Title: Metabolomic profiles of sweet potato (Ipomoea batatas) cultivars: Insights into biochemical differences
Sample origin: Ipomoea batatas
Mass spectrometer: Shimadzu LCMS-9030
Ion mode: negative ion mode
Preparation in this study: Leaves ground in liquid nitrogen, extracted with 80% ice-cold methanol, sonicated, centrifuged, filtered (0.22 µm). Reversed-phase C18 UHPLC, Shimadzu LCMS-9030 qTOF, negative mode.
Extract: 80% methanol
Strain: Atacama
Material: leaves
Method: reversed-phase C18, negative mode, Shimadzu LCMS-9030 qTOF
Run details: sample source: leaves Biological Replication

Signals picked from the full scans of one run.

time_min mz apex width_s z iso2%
4.27 477.181 2.0e3 7 1 -
4.27 380.993 9.7e2 2 - -
4.27 574.254 2.1e3 6 - -
4.27 993.366 1.7e3 8 - -
4.27 361.097 1.6e3 5 - -
4.27 597.262 1.2e3 14 - -
4.27 655.143 1.1e3 5 - -
4.27 612.182 3.7e3 11 - -
4.27 547.218 2.4e3 7 - -
4.27 488.165 1.7e3 4 - -
4.27 577.263 1.5e3 2 - -
4.27 595.245 1.3e3 6 - -
4.27 515.230 1.2e3 3 - -
4.27 605.319 1.2e3 12 - -
4.27 673.089 1.0e3 2 - -
4.27 775.286 9.8e2 6 - -
4.28 575.168 3.9e3 5 - -
4.28 629.192 1.5e3 7 - -
4.28 313.971 1.5e3 1 - -
4.28 597.159 1.3e3 5 1 -
4.28 659.272 1.2e3 7 - -
4.28 515.224 1.1e3 3 - -
4.28 367.153 3.2e3 6 - -
4.28 533.241 2.1e3 5 - -
4.28 447.224 1.8e3 8 1 -
4.28 599.282 1.8e3 10 - -
4.28 671.134 1.7e3 5 - -
4.28 457.245 1.3e3 9 - -
4.28 641.228 1.2e3 8 - -
4.28 453.224 3.3e3 8 - -
4.28 451.211 2.3e3 7 - -
4.29 603.292 1.8e3 4 - -
4.29 610.317 1.2e3 9 - -
4.29 594.236 1.2e3 6 - -
4.29 489.263 9.9e2 5 - -
4.29 962.340 1.4e3 9 - -
4.29 601.226 1.2e3 10 - -
4.29 409.161 1.1e3 2 - -
4.29 771.286 1.0e3 6 - -
4.29 547.313 1.0e3 7 - -
4.29 599.212 1.0e3 8 - -
4.29 746.277 1.4e3 8 - -
4.29 531.073 1.4e3 5 - -
4.29 595.144 1.3e3 6 - -
4.29 576.171 1.1e3 4 - -
4.30 337.133 4.1e3 5 - -
4.30 590.327 1.4e3 4 - -
4.30 372.142 1.3e3 5 - -
4.30 633.160 1.2e3 10 - -
4.30 639.224 9.6e2 4 - -
4.30 589.194 3.4e3 5 1 -
4.30 380.175 1.2e3 4 - -
4.30 657.256 1.1e3 7 - -
4.30 637.254 1.1e3 4 - -
4.31 545.204 2.3e3 6 1 -
4.31 617.266 1.3e3 5 - -
4.31 601.286 1.2e3 8 - -
4.31 623.212 1.1e3 3 - -
4.31 639.213 1.0e3 3 - -
4.31 425.184 9.9e2 8 - -
4.31 583.213 1.5e3 2 - -
4.31 622.207 1.3e3 5 - -
4.31 494.219 1.0e3 1 - -
4.31 589.324 3.2e3 5 - -
4.31 537.226 2.4e3 5 1 -
4.31 711.361 1.3e3 6 1 -
4.31 673.253 1.2e3 6 - -
4.31 721.245 1.1e3 5 - -
4.31 903.667 1.1e3 4 1 -
4.31 648.221 1.1e3 6 - -
4.32 743.258 3.8e3 5 1 -
4.32 407.138 2.2e3 4 1 -
4.32 495.239 2.0e3 7 - -
4.32 436.142 1.3e3 5 - -
4.32 689.317 1.0e3 3 2 -
4.32 621.256 3.3e3 4 - -
4.32 349.050 3.2e3 4 1 -
4.32 577.231 1.6e3 8 - -
4.32 561.192 1.3e3 4 - -
4.32 370.172 1.3e3 6 - -
4.32 603.301 1.1e3 2 - -
4.32 967.667 1.1e3 3 - -
4.32 943.648 3.0e3 4 1 -
4.32 439.152 2.6e3 5 - -
4.32 696.325 1.9e3 5 2 -
4.32 699.269 1.5e3 5 - -
4.32 578.222 1.3e3 3 - -
4.32 615.174 1.0e3 4 - -
4.33 293.107 4.0e3 5 1 -
4.33 670.281 1.4e3 7 - -
4.33 637.251 1.0e3 6 - -
4.33 621.220 1.5e3 5 - -
4.33 675.268 1.3e3 10 - -
4.33 622.262 1.3e3 3 - -
4.34 511.183 3.9e3 4 1 -
4.34 467.193 1.9e3 5 - -
4.34 709.345 1.6e3 6 - -
4.34 493.177 1.4e3 8 - -
4.34 687.233 1.1e3 7 1 -
4.34 480.200 4.2e3 6 - -
